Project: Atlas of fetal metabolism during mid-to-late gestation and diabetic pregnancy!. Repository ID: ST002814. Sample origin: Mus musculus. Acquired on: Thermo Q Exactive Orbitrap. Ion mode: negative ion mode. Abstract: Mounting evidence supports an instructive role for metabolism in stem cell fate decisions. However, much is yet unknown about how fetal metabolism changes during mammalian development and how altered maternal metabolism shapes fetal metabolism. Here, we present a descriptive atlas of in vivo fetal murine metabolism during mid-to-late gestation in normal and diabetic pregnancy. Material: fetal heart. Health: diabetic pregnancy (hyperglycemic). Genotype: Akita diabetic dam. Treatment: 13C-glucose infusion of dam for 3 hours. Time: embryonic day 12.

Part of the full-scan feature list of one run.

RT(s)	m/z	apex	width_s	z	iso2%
231	239.0915	1.8e4	57	-	-
231	124.0058	1.6e4	28	-	-
231	109.0392	1.6e4	54	-	-
231	294.1457	1.5e4	22	-	-
235	92.0419	1.4e5	10	-	-
235	183.0414	1.3e5	44	-	-
235	103.0494	7.6e4	38	-	-
235	168.0233	5.6e4	38	-	-
235	92.9998	5.3e4	32	-	-
235	460.1746	5.3e4	70	-	-
235	235.0714	4.3e4	22	-	-
235	137.9391	3.6e4	203	-	-
235	296.0990	3.4e4	44	-	-
235	389.1044	3.2e4	32	-	-
235	84.9497	2.6e4	13	-	-
235	164.0565	2.6e4	29	-	-
235	180.0653	2.4e4	57	-	-
235	177.9903	2.1e4	25	-	-
235	262.1440	2.0e4	25	-	-
235	245.1385	1.8e4	76	-	-
235	377.1046	1.8e4	32	-	-
238	89.0283	1.8e5	19	-	-
238	89.0006	1.3e5	13	-	-
238	182.9713	8.9e4	267	-	-
238	82.9526	8.8e4	22	-	-
238	133.0490	7.8e4	32	-	-
238	92.0367	7.6e4	32	-	-
238	462.1714	6.1e4	16	-	-
238	147.0437	5.6e4	25	-	-
238	103.0421	5.5e4	44	-	-
238	92.0261	5.1e4	22	-	-
238	90.0290	5.0e4	16	-	-
238	298.1593	3.6e4	48	-	-
238	94.9888	3.2e4	38	-	-
238	103.0528	3.1e4	35	-	-
238	120.0440	2.9e4	35	-	-
238	425.1191	2.3e4	19	-	-
238	386.1807	2.2e4	130	-	-
238	234.0973	2.1e4	35	-	-
238	114.9565	1.9e4	213	-	-
238	235.0812	1.6e4	38	-	-
241	92.0360	1.8e5	29	-	-
241	164.0339	1.7e5	38	-	-
241	89.0169	1.6e5	29	-	-
241	92.0297	1.5e5	16	-	-
241	89.0189	1.4e5	38	-	-
241	408.1398	1.2e5	22	1	-
241	90.0291	8.6e4	32	-	-
241	327.0224	7.4e4	22	-	-
241	292.1394	7.3e4	41	-	-
241	201.0564	6.7e4	25	-	-
241	92.0273	6.3e4	25	-	-
241	410.0861	5.4e4	19	-	-
241	404.1297	4.8e4	26	-	-
241	355.0442	3.9e4	22	-	-
241	93.0338	3.7e4	16	-	-
241	178.0245	3.2e4	16	-	-
241	164.0467	3.0e4	16	-	-
241	150.0216	3.0e4	32	-	-
241	193.0607	3.0e4	22	-	-
241	305.0868	2.8e4	35	-	-
241	164.0925	2.8e4	22	-	-
241	249.1487	2.5e4	229	-	-
241	229.0709	2.3e4	32	-	-
241	359.1237	2.1e4	32	-	-
241	288.9851	2.1e4	13	-	-
241	308.0562	1.8e4	35	-	-
241	179.0160	1.6e4	35	-	-
244	193.0493	2.0e5	41	1	-
244	190.0505	1.9e5	35	1	-
244	162.0215	1.5e5	35	-	-
244	422.0862	8.7e4	26	-	-
244	571.1570	6.2e4	35	-	-
244	301.1395	4.3e4	60	-	-
244	189.0542	3.9e4	19	-	-
244	454.1483	3.7e4	25	-	-
244	604.1389	2.3e4	16	-	-
244	224.0818	2.2e4	213	-	-
244	361.1493	1.9e4	41	-	-
244	240.1425	1.9e4	114	-	-
247	89.0004	2.2e5	22	-	-
247	137.0229	1.6e5	28	-	-
247	92.0388	1.0e5	22	-	-
247	382.0520	8.0e4	35	-	-
247	89.0158	7.6e4	38	-	-
247	328.0442	7.2e4	41	-	-
247	186.0441	6.3e4	25	-	-
247	92.0202	5.9e4	22	-	-
247	413.1667	5.7e4	32	-	-
247	350.1081	4.8e4	44	-	-
247	210.0703	2.9e4	22	-	-
247	481.1920	2.8e4	28	-	-
247	168.0569	2.7e4	149	-	-
247	220.1458	2.5e4	245	-	-
247	174.0393	2.5e4	73	-	-
247	266.0098	1.9e4	86	-	-
247	198.1121	1.8e4	29	-	-
247	260.1284	1.7e4	79	-	-
247	440.0962	1.7e4	16	-	-
250	172.0601	1.6e5	41	1	-
250	92.0567	1.5e5	22	-	-
250	245.0769	1.3e5	28	-	-
250	233.0828	5.9e4	25	-	-
250	204.0501	5.3e4	29	-	-
250	265.0433	4.6e4	29	-	-
250	182.9292	4.1e4	67	-	-
250	169.0858	4.0e4	92	-	-
250	148.0600	3.8e4	38	-	-
250	406.0913	3.5e4	25	-	-
250	236.0926	3.0e4	22	-	-
250	390.1143	3.0e4	19	-	-
250	152.0702	3.0e4	216	-	-
250	126.0294	2.7e4	28	-	-
250	293.1427	2.4e4	38	-	-
250	149.0593	2.1e4	92	-	-
250	222.0760	2.0e4	51	-	-
250	363.0799	2.0e4	38	-	-
250	178.0530	1.9e4	16	-	-
250	593.1394	1.7e4	19	-	-
254	243.0612	2.1e5	32	1	-
254	92.0300	1.4e5	22	-	-
254	89.0179	1.3e5	32	-	-
254	165.0757	7.1e4	19	-	-
254	79.9555	6.2e4	60	-	-
254	239.0389	4.2e4	25	-	-
254	166.0603	4.0e4	79	-	-
254	154.0243	3.8e4	35	-	-
254	223.0383	3.7e4	25	-	-
254	125.0229	3.4e4	44	-	-
254	347.1102	3.0e4	22	-	-
254	279.1246	2.5e4	16	-	-
254	162.0759	1.8e4	48	-	-
254	99.0053	1.8e4	85	-	-
254	148.0511	1.7e4	19	-	-
254	141.0179	1.4e4	67	-	-
254	269.1025	1.3e4	19	-	-
257	89.0457	2.0e5	32	-	-
257	116.0338	1.7e5	60	-	-
257	155.0334	6.5e4	29	-	-
257	184.9667	6.5e4	127	-	-
257	78.9939	5.1e4	22	-	-
257	226.1075	4.1e4	133	-	-
257	219.0763	4.0e4	25	-	-
257	159.0284	3.7e4	95	-	-
257	279.0380	3.5e4	29	-	-
257	122.0708	2.5e4	32	-	-
257	179.0547	2.5e4	32	-	-
257	346.1180	2.4e4	16	-	-
257	158.0445	2.2e4	25	-	-
257	90.0210	2.1e4	32	-	-
257	209.0895	1.8e4	41	-	-
257	169.1220	1.4e4	29	-	-
260	135.0298	2.2e5	22	1	-
260	92.0239	1.9e5	19	-	-
260	92.0432	1.6e5	29	-	-
260	396.0704	1.2e5	16	-	-
260	339.0491	1.2e5	16	-	-
260	90.0174	9.8e4	38	-	-
260	226.0822	8.7e4	32	-	-
260	182.9912	8.4e4	38	-	-
260	92.0094	8.2e4	25	-	-
260	372.1037	6.5e4	16	-	-
260	306.0673	5.2e4	16	-	-
260	149.0544	4.5e4	29	-	-
260	181.0163	3.4e4	19	-	-
260	130.0796	3.3e4	25	-	-
260	90.0036	3.2e4	32	-	-
260	157.0117	3.0e4	19	-	-
260	166.0764	2.9e4	76	-	-
260	142.9946	2.5e4	60	-	-
260	172.9567	2.4e4	73	-	-
260	166.0647	2.0e4	206	-	-
260	267.0290	1.9e4	29	-	-
260	229.0923	1.9e4	29	-	-
260	144.9658	1.7e4	22	-	-
263	197.0208	1.5e5	35	-	-
263	185.0805	1.2e5	44	-	-
263	193.0705	8.9e4	35	-	-
263	243.1228	4.1e4	41	-	-
263	231.1226	3.2e4	70	-	-
263	125.0454	3.0e4	16	-	-
263	374.1557	2.9e4	13	-	-
263	241.1071	2.4e4	44	-	-
263	130.0657	1.7e4	25	-	-
266	207.0763	1.4e5	25	1	-
266	270.1010	8.7e4	38	-	-
266	348.0900	4.3e4	44	-	-
266	202.1150	3.2e4	38	-	-
266	173.9828	3.0e4	22	-	-
266	363.0894	2.6e4	19	-	-
266	150.0158	2.1e4	32	-	-
266	142.0858	1.8e4	86	-	-
266	183.1014	1.6e4	146	-	-
266	339.1219	1.6e4	28	-	-
270	308.0726	9.2e4	16	-	-
270	196.0716	6.7e4	35	-	-
270	281.0980	5.8e4	16	-	-
270	130.0693	5.7e4	38	-	-
270	130.0909	4.9e4	32	-	-
270	448.1743	3.3e4	57	-	-
270	309.0671	3.0e4	13	-	-
270	213.0115	3.0e4	29	-	-
270	131.0828	2.6e4	35	-	-
270	121.0321	1.9e4	35	-	-
270	184.9682	1.8e4	35	-	-
270	322.1131	1.5e4	25	-	-
273	280.0778	1.9e5	25	1	20
273	251.0310	9.7e4	32	-	-
273	236.9789	8.9e4	22	-	-
273	300.1191	7.7e4	32	-	-
273	136.0059	4.9e4	35	-	-
273	302.0346	4.4e4	13	-	-
273	484.1625	3.7e4	19	-	-
273	179.9572	3.6e4	19	-	-
273	130.0899	3.1e4	32	-	-
273	476.1898	2.6e4	19	-	-
273	208.0717	2.3e4	32	-	-
273	146.9446	2.0e4	19	-	-
273	198.0782	1.9e4	22	-	-
273	186.9571	1.9e4	19	-	-
273	561.1674	1.8e4	13	-	-
273	130.0130	1.7e4	25	-	-
276	220.0919	1.9e5	32	1	9
276	328.0986	1.8e5	16	-	-
276	103.0134	1.7e5	29	-	-
276	209.9478	8.7e4	13	-	-
276	350.0804	6.4e4	16	-	-
276	358.0528	6.3e4	16	-	-
276	283.0879	6.2e4	22	-	-
276	239.9864	5.5e4	32	-	-
276	101.9794	5.2e4	32	-	-
276	123.9872	4.9e4	25	-	-
276	539.1855	4.8e4	13	-	-
276	130.0808	4.4e4	22	-	-
276	444.1972	4.1e4	38	-	-
276	231.9424	4.1e4	13	-	-
276	265.1031	4.1e4	19	-	-
276	205.0817	3.8e4	19	-	-
276	162.9385	3.6e4	16	-	-
276	161.0918	3.2e4	19	-	-
276	373.0907	3.2e4	22	-	-
276	124.9825	2.8e4	19	-	-
276	148.9688	2.6e4	22	-	-
276	275.0709	2.5e4	25	-	-
276	130.1250	2.4e4	28	-	-
276	180.0288	2.2e4	32	-	-
276	449.1766	1.8e4	19	-	-
276	155.0699	1.8e4	134	-	-
276	379.1111	1.5e4	13	-	-
276	147.9616	1.4e4	16	-	-
279	176.0551	2.4e5	32	1	8
279	160.0964	1.3e5	38	-	-
279	158.1172	1.0e5	38	-	-
279	320.0836	5.4e4	25	-	-
279	130.1032	4.4e4	25	-	-
279	257.0883	3.0e4	32	-	-
279	239.0513	2.7e4	29	-	-
279	166.0603	2.7e4	54	-	-
279	231.0976	2.5e4	35	-	-
279	163.0751	1.4e4	57	-	-
279	143.9900	1.1e4	16	-	-
282	201.1120	2.4e5	48	-	-
282	264.1081	9.9e4	41	-	-
282	179.0655	9.6e4	29	-	-
282	310.0957	4.7e4	35	1	-
282	130.0813	4.2e4	35	-	-
282	151.0247	4.0e4	25	-	-
282	341.1190	3.7e4	29	-	-
282	145.9693	1.9e4	19	-	-
282	130.0925	1.7e4	28	-	-
282	121.0326	1.6e4	28	-	-
282	189.0869	1.5e4	25	-	-
282	281.0616	1.4e4	16	-	-
282	121.0244	1.3e4	32	-	-
285	187.0711	1.7e5	28	1	-
285	390.1329	1.1e5	35	1	-
285	250.0670	4.5e4	25	-	-
285	100.0515	3.6e4	38	-	-
285	184.0967	3.2e4	41	-	-
285	329.0843	2.9e4	29	-	-
285	300.0927	2.5e4	25	-	-
285	131.0083	2.2e4	29	-	-
285	185.0917	1.6e4	38	-	-
285	94.9915	1.3e4	19	-	-
288	202.1073	2.1e5	41	1	-
288	195.0432	4.6e4	29	-	-
288	207.0247	2.9e4	16	-	-
288	220.1179	2.6e4	38	-	-
288	114.0182	2.5e4	114	-	-
288	253.0491	2.5e4	28	-	-
288	233.0657	2.4e4	22	-	-
288	165.0289	2.2e4	19	-	-
288	476.1694	2.2e4	60	-	-
288	223.9915	2.0e4	16	-	-
288	512.2527	1.8e4	22	-	-
288	259.1178	1.6e4	54	-	-
288	271.1182	1.5e4	41	-	-
288	228.9684	1.3e4	16	-	-
292	126.0182	1.7e5	28	1	-
292	95.0236	8.5e4	28	-	-
292	209.0402	7.7e4	22	1	-
292	266.0622	7.3e4	19	-	-
292	150.0380	6.9e4	25	-	-
292	144.9740	5.2e4	222	-	-
292	317.0995	5.1e4	35	-	-
292	296.0725	5.1e4	22	-	-
292	632.1715	4.8e4	134	1	-
292	278.1237	4.7e4	38	-	-
292	153.0291	3.7e4	32	-	-
292	188.0351	3.2e4	19	-	-
292	283.1325	3.1e4	22	-	-
292	284.1436	2.6e4	35	-	-
292	146.0635	2.2e4	22	-	-
292	229.0067	2.0e4	16	-	-
292	279.1271	1.6e4	25	-	-
292	149.0544	1.6e4	16	-	-
295	274.0801	1.1e5	44	2	-
295	231.0225	8.5e4	19	1	42
295	168.0264	4.1e4	16	-	-
295	200.0746	3.4e4	22	-	-
295	249.0888	3.0e4	51	-	-
295	357.1328	2.8e4	16	-	-
295	467.1613	2.8e4	22	-	-
295	207.0650	2.6e4	66	-	-
295	499.1850	2.4e4	29	-	-
295	108.0110	2.4e4	19	-	-
295	100.0389	2.4e4	38	-	-
295	268.0586	1.8e4	13	-	-
295	82.0283	1.8e4	25	-	-
295	237.0542	1.7e4	22	-	-
295	127.0498	1.5e4	54	-	-
295	321.0575	1.4e4	22	-	-
295	256.0851	1.3e4	22	-	-
295	134.0808	1.1e4	16	-	-
298	189.0392	1.8e5	19	-	-
298	203.0661	1.3e5	25	1	-
298	267.0727	1.3e5	32	1	-
298	225.0634	1.0e5	16	-	-
298	414.1690	8.0e4	19	-	-
298	155.0335	7.9e4	29	-	-
298	171.0284	6.5e4	29	-	-
298	74.0233	5.8e4	32	-	-
298	320.1604	5.7e4	16	-	-
298	192.0322	4.9e4	29	-	-
298	404.1663	3.0e4	47	-	-
298	171.0034	2.9e4	63	-	-
298	305.0116	2.7e4	25	-	-
298	104.0338	2.1e4	16	-	-
298	215.8365	1.9e4	19	-	-
298	152.0562	1.7e4	26	-	-
298	290.1238	1.6e4	22	-	-
298	231.0863	1.3e4	25	-	-
301	284.0144	1.6e5	13	-	-
301	337.0432	1.4e5	32	1	-
301	388.1173	8.9e4	29	1	-
301	182.9364	8.9e4	63	-	-
301	182.9543	8.6e4	178	-	-
301	316.1155	5.7e4	19	-	-
301	549.1673	4.3e4	35	-	-
301	229.1069	3.9e4	41	-	-
301	193.0343	2.9e4	29	-	-
301	155.0447	2.9e4	26	-	-
301	368.0715	2.6e4	13	-	-
301	182.0115	2.5e4	29	-	-
301	206.0764	2.5e4	19	-	-
301	171.0399	1.8e4	16	-	-
301	233.0770	1.2e4	19	-	-
304	344.0740	1.6e5	16	1	-
304	346.0898	1.0e5	16	-	-
304	80.9726	8.2e4	19	-	-
304	425.1084	8.1e4	22	-	-
304	403.1111	7.8e4	16	-	-
304	158.0444	6.5e4	26	-	-
304	437.1677	4.0e4	16	-	-
304	433.1216	3.1e4	13	-	-
304	376.1002	2.9e4	16	-	-
304	602.1967	2.4e4	13	-	-
304	224.0917	2.0e4	142	-	-
304	208.0605	2.0e4	89	-	-
304	249.0397	1.8e4	22	-	-
304	229.0479	1.8e4	28	-	-
304	326.1870	1.5e4	79	-	-
308	325.0352	8.6e4	19	-	-
308	399.1161	7.7e4	19	-	-
308	259.1292	6.4e4	66	-	-
308	130.0495	6.4e4	48	-	-
308	102.0182	6.1e4	29	-	-
308	389.0844	5.6e4	19	-	-
308	516.1596	4.6e4	16	-	-
308	461.1165	4.1e4	35	-	-
308	355.0540	3.8e4	19	-	-
308	358.0898	3.6e4	16	-	-
308	727.2474	3.5e4	19	-	-
308	425.0777	3.5e4	25	-	-
308	161.0076	2.8e4	22	-	-
308	182.9400	2.6e4	22	-	-
308	646.2223	2.4e4	13	-	-
308	738.1853	2.4e4	13	-	-
308	246.9607	2.4e4	216	-	-
308	193.1068	2.2e4	159	-	-
